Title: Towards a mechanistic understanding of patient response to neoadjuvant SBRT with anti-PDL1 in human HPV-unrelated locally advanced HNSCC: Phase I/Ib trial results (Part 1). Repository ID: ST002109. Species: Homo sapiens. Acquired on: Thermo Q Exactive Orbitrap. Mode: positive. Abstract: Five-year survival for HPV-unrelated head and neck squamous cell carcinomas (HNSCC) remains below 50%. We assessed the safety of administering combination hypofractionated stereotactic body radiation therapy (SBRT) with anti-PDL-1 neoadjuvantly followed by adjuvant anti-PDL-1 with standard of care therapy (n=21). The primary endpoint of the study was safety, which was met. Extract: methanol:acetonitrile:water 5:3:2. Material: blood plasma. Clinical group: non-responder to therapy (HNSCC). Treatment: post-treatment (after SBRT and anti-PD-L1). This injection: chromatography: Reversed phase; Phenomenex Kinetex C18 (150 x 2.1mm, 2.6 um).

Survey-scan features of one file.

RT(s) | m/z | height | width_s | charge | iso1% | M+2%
3 | 138.995 | 2.4e4 | 12 | - | - | -
3 | 191.956 | 2.5e4 | 3 | - | - | -
3 | 263.149 | 2.2e4 | 3 | - | - | -
3 | 162.112 | 2.1e4 | 2 | - | - | -
4 | 130.017 | 1.9e4 | 3 | - | - | -
5 | 411.093 | 2.6e4 | 5 | - | - | -
5 | 357.066 | 2.4e4 | 4 | - | - | -
5 | 201.148 | 2.1e4 | 5 | - | - | -
5 | 207.033 | 2.3e4 | 4 | - | - | -
5 | 121.040 | 2.2e4 | 3 | - | - | -
5 | 190.979 | 2.1e4 | 6 | - | - | -
6 | 90.508 | 2.7e4 | 8 | - | - | -
6 | 172.170 | 2.5e4 | 17 | - | - | -
6 | 80.026 | 2.1e4 | 8 | - | - | -
6 | 128.118 | 2.1e4 | 4 | - | - | -
6 | 129.139 | 2.3e4 | 4 | - | - | -
6 | 159.006 | 2.3e4 | 3 | - | - | -
6 | 169.097 | 2.0e4 | 4 | - | - | -
7 | 109.522 | 2.5e4 | 3 | - | - | -
7 | 221.117 | 2.4e4 | 7 | - | - | -
7 | 190.107 | 2.3e4 | 3 | - | - | -
7 | 213.148 | 2.2e4 | 6 | - | - | -
7 | 124.041 | 2.2e4 | 11 | - | - | -
7 | 113.096 | 2.1e4 | 6 | - | - | -
7 | 184.961 | 2.1e4 | 3 | - | - | -
7 | 182.058 | 2.0e4 | 3 | - | - | -
7 | 121.065 | 1.9e4 | 5 | - | - | -
8 | 129.055 | 1.2e5 | 9 | - | - | -
8 | 71.030 | 2.5e4 | 10 | - | - | -
8 | 129.074 | 2.2e4 | 4 | - | - | -
8 | 85.085 | 2.1e4 | 8 | - | - | -
8 | 241.179 | 2.0e4 | 6 | - | - | -
8 | 83.040 | 2.2e4 | 4 | - | - | -
8 | 129.091 | 2.2e4 | 5 | - | - | -
8 | 118.065 | 2.1e4 | 6 | - | - | -
8 | 263.149 | 2.0e4 | 2 | - | - | -
8 | 118.032 | 2.0e4 | 6 | - | - | -
8 | 70.041 | 1.9e4 | 2 | - | - | -
9 | 141.102 | 2.0e4 | 4 | - | - | -
9 | 115.070 | 1.9e4 | 2 | - | - | -
9 | 95.061 | 1.9e4 | 2 | - | - | -
10 | 87.005 | 2.2e4 | 4 | - | - | -
11 | 201.148 | 2.4e4 | 9 | - | - | -
11 | 269.107 | 2.3e4 | 4 | - | - | -
11 | 215.164 | 2.2e4 | 6 | - | - | -
11 | 116.972 | 2.1e4 | 5 | - | - | -
11 | 133.050 | 2.1e4 | 3 | - | - | -
11 | 163.112 | 2.2e4 | 13 | - | - | -
12 | 269.247 | 3.0e4 | 23 | - | - | -
12 | 207.985 | 2.6e4 | 8 | - | - | -
12 | 117.935 | 2.5e4 | 15 | - | - | -
12 | 153.055 | 2.4e4 | 12 | - | - | -
12 | 148.097 | 2.2e4 | 8 | - | - | -
12 | 127.967 | 2.1e4 | 3 | - | - | -
13 | 595.135 | 2.5e4 | 7 | - | - | -
13 | 184.961 | 2.3e4 | 13 | - | - | -
13 | 78.000 | 2.2e4 | 4 | - | - | -
13 | 185.081 | 2.1e4 | 4 | - | - | -
13 | 133.101 | 1.8e4 | 5 | - | - | -
13 | 225.185 | 2.7e4 | 17 | - | - | -
13 | 193.122 | 2.4e4 | 9 | - | - | -
13 | 205.122 | 2.3e4 | 8 | - | - | -
13 | 90.977 | 2.9e4 | 6 | - | - | -
14 | 188.100 | 2.8e4 | 4 | - | - | -
14 | 357.066 | 2.8e4 | 17 | - | - | -
14 | 485.112 | 2.4e4 | 12 | - | - | -
14 | 171.076 | 2.4e4 | 17 | - | - | -
14 | 224.128 | 2.3e4 | 13 | - | - | -
14 | 140.982 | 2.3e4 | 3 | - | - | -
14 | 102.533 | 2.1e4 | 3 | - | - | -
14 | 182.962 | 2.1e4 | 4 | - | - | -
14 | 169.097 | 2.0e4 | 5 | - | - | -
15 | 92.523 | 2.3e4 | 8 | - | - | -
15 | 127.058 | 2.4e4 | 18 | - | - | -
16 | 207.033 | 2.3e4 | 14 | - | - | -
16 | 81.034 | 1.8e4 | 4 | - | - | -
17 | 129.055 | 1.5e5 | 6 | - | - | -
17 | 168.102 | 2.5e4 | 18 | - | - | -
17 | 153.055 | 2.4e4 | 4 | - | - | -
17 | 118.035 | 2.3e4 | 16 | - | - | -
17 | 197.117 | 2.3e4 | 20 | - | - | -
17 | 221.117 | 2.3e4 | 4 | - | - | -
17 | 331.284 | 2.3e4 | 9 | - | - | -
17 | 227.164 | 2.2e4 | 4 | - | - | -
17 | 150.091 | 1.8e4 | 3 | - | - | -
17 | 109.065 | 2.4e4 | 29 | - | - | -
17 | 131.070 | 2.4e4 | 11 | - | - | -
17 | 85.085 | 2.2e4 | 3 | - | - | -
17 | 185.092 | 2.1e4 | 3 | - | - | -
17 | 72.938 | 2.0e4 | 5 | - | - | -
17 | 174.977 | 1.9e4 | 6 | - | - | -
18 | 174.957 | 2.4e4 | 15 | - | - | -
18 | 337.074 | 2.7e4 | 9 | - | - | -
18 | 359.028 | 2.7e4 | 9 | - | - | -
18 | 595.135 | 2.6e4 | 5 | - | - | -
19 | 150.055 | 2.1e4 | 5 | - | - | -
19 | 159.006 | 1.9e4 | 3 | - | - | -
19 | 411.093 | 3.2e4 | 13 | - | - | -
19 | 539.145 | 2.6e4 | 15 | - | - | -
19 | 116.966 | 2.3e4 | 8 | - | - | -
19 | 126.956 | 2.3e4 | 10 | - | - | -
19 | 263.149 | 2.0e4 | 4 | - | - | -
20 | 159.962 | 2.5e4 | 4 | - | - | -
20 | 188.128 | 2.4e4 | 2 | - | - | -
20 | 182.092 | 2.1e4 | 4 | - | - | -
20 | 129.091 | 1.9e4 | 6 | - | - | -
20 | 129.055 | 1.2e5 | 6 | - | - | -
20 | 213.983 | 3.0e4 | 16 | - | - | -
20 | 155.994 | 3.0e4 | 26 | - | - | -
20 | 172.206 | 2.9e4 | 16 | - | - | -
20 | 71.050 | 2.1e4 | 7 | - | - | -
20 | 241.179 | 2.0e4 | 6 | - | - | -
21 | 217.105 | 2.8e4 | 15 | - | - | -
21 | 177.087 | 2.3e4 | 11 | - | - | -
21 | 335.119 | 2.3e4 | 4 | - | - | -
21 | 162.112 | 2.3e4 | 2 | - | - | -
21 | 196.097 | 2.3e4 | 7 | - | - | -
21 | 118.034 | 2.2e4 | 7 | - | - | -
21 | 127.967 | 2.1e4 | 5 | - | - | -
21 | 70.041 | 2.0e4 | 5 | - | - | -
21 | 158.986 | 2.5e4 | 3 | - | - | -
21 | 141.102 | 2.4e4 | 9 | - | - | -
22 | 129.139 | 2.3e4 | 2 | - | - | -
24 | 130.159 | 1.9e4 | 6 | - | - | -
24 | 115.095 | 2.0e4 | 8 | - | - | -
25 | 109.522 | 2.8e4 | 15 | - | - | -
25 | 113.108 | 2.7e4 | 14 | - | - | -
25 | 146.060 | 2.2e4 | 17 | - | - | -
25 | 111.522 | 2.1e4 | 4 | - | - | -
25 | 85.085 | 2.0e4 | 11 | - | - | -
25 | 190.979 | 2.0e4 | 3 | - | - | -
25 | 210.089 | 2.0e4 | 3 | - | - | -
25 | 162.112 | 2.5e4 | 7 | - | - | -
25 | 140.982 | 2.3e4 | 12 | - | - | -
25 | 160.133 | 2.2e4 | 2 | - | - | -
25 | 142.123 | 2.1e4 | 7 | - | - | -
25 | 186.112 | 1.9e4 | 4 | - | - | -
25 | 281.247 | 1.9e4 | 5 | - | - | -
26 | 171.076 | 2.6e4 | 2 | - | - | -
26 | 411.093 | 2.1e4 | 4 | - | - | -
26 | 180.102 | 2.7e4 | 12 | - | - | -
26 | 335.118 | 2.6e4 | 3 | - | - | -
26 | 224.128 | 2.3e4 | 8 | - | - | -
26 | 118.065 | 2.3e4 | 6 | - | - | -
26 | 119.086 | 2.2e4 | 9 | - | - | -
26 | 146.030 | 2.1e4 | 2 | - | - | -
26 | 148.097 | 2.1e4 | 7 | - | - | -
26 | 331.284 | 2.1e4 | 2 | - | - | -
27 | 120.066 | 2.7e4 | 24 | - | - | -
27 | 213.148 | 2.5e4 | 9 | - | - | -
27 | 215.164 | 2.4e4 | 4 | - | - | -
27 | 359.028 | 2.4e4 | 6 | - | - | -
27 | 118.034 | 2.3e4 | 9 | - | - | -
27 | 595.135 | 2.1e4 | 7 | - | - | -
27 | 117.935 | 2.0e4 | 4 | - | - | -
27 | 227.164 | 2.0e4 | 5 | - | - | -
27 | 133.050 | 1.8e4 | 2 | - | - | -
27 | 90.977 | 2.5e4 | 12 | - | - | -
27 | 182.092 | 2.2e4 | 5 | - | - | -
27 | 182.058 | 2.1e4 | 8 | - | - | -
28 | 172.170 | 2.7e4 | 10 | - | - | -
28 | 159.102 | 1.8e4 | 5 | - | - | -
28 | 112.067 | 1.7e4 | 3 | - | - | -
28 | 129.055 | 1.2e5 | 5 | - | - | -
28 | 131.070 | 2.5e4 | 10 | - | - | -
28 | 177.087 | 2.5e4 | 4 | - | - | -
28 | 141.102 | 2.3e4 | 6 | - | - | -
28 | 159.006 | 2.2e4 | 5 | - | - | -
28 | 180.087 | 1.9e4 | 3 | - | - | -
29 | 129.074 | 2.2e4 | 4 | - | - | -
29 | 115.070 | 2.2e4 | 3 | - | - | -
29 | 284.266 | 1.9e4 | 3 | - | - | -
29 | 116.972 | 1.8e4 | 3 | - | - | -
29 | 116.966 | 2.4e4 | 3 | - | - | -
31 | 357.066 | 2.5e4 | 3 | - | - | -
31 | 337.074 | 2.1e4 | 4 | - | - | -
31 | 129.055 | 1.1e5 | 3 | - | - | -
31 | 168.123 | 3.0e4 | 14 | - | - | -
31 | 113.096 | 2.4e4 | 13 | - | - | -
33 | 216.018 | 2.6e5 | 3 | - | - | -
33 | 170.012 | 2.2e5 | 3 | - | - | -
33 | 156.984 | 2.1e5 | 3 | - | - | -
33 | 174.991 | 2.0e5 | 3 | - | - | -
33 | 186.019 | 2.0e5 | 4 | - | - | -
33 | 177.007 | 1.3e5 | 3 | - | - | -
33 | 115.958 | 1.1e5 | 2 | - | - | -
33 | 155.013 | 1.1e5 | 3 | - | - | -
33 | 133.968 | 1.1e5 | 2 | - | - | -
33 | 103.521 | 9.7e4 | 2 | - | - | -
33 | 158.981 | 8.7e4 | 2 | - | - | -
33 | 97.029 | 8.0e4 | 2 | - | - | -
33 | 152.002 | 7.3e4 | 2 | - | - | -
33 | 174.995 | 7.0e4 | 2 | - | - | -
33 | 115.029 | 3.3e5 | 3 | - | - | -
33 | 126.537 | 3.3e5 | 3 | - | - | -
33 | 106.024 | 2.9e5 | 3 | - | - | -
33 | 168.513 | 2.9e5 | 1 | - | - | -
33 | 211.039 | 2.4e5 | 3 | - | - | -
33 | 177.518 | 1.8e5 | 2 | - | - | -
33 | 107.031 | 1.7e5 | 3 | - | - | -
